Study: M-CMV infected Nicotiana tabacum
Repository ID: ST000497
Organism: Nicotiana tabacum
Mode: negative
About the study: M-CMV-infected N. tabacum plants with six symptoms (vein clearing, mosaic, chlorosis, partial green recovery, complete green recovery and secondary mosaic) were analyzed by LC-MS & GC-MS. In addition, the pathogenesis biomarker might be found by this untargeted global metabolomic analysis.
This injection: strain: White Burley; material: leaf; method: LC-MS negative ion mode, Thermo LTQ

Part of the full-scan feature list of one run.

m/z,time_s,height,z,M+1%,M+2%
191.0,34,4.2e5,1,6,2
173.0,34,3.6e4,-,-,-
95.1,34,2.8e4,-,-,-
382.7,34,1.1e4,1,12,4
292.8,35,3.6e4,-,-,-
132.9,36,2.5e6,1,4,-
194.8,36,3.5e5,1,5,7
117.1,36,1.0e5,-,-,-
230.9,36,8.6e4,-,-,-
266.8,36,7.6e4,1,12,-
115.1,36,6.9e4,-,-,-
103.0,36,6.8e4,-,-,-
275.1,36,4.6e4,-,-,-
259.0,36,2.1e4,-,-,-
206.9,36,1.4e4,-,-,-
357.0,36,1.3e4,-,-,-
274.1,36,1.1e4,-,-,-
390.6,36,7.6e3,-,-,-
145.0,36,1.1e5,-,-,-
288.9,36,2.0e4,-,-,-
307.0,36,8.8e3,-,-,-
392.9,36,6.8e3,-,-,-
146.0,37,2.9e5,1,10,2
132.0,37,1.7e5,-,-,-
243.9,37,2.6e4,1,26,-
229.9,37,1.7e4,-,-,-
266.2,37,1.4e4,-,-,-
333.0,37,1.1e4,-,-,-
241.0,37,7.4e3,-,-,-
134.9,37,2.0e5,-,-,-
208.9,37,1.3e5,-,-,-
105.0,37,2.6e4,-,-,-
192.0,37,2.1e4,-,-,-
181.9,37,2.0e4,-,-,-
253.0,37,1.7e4,-,-,-
175.0,37,1.7e4,-,-,-
270.9,37,1.6e4,-,-,-
193.0,37,1.3e4,-,-,-
186.0,37,1.2e4,-,-,-
168.0,37,9.5e3,-,-,-
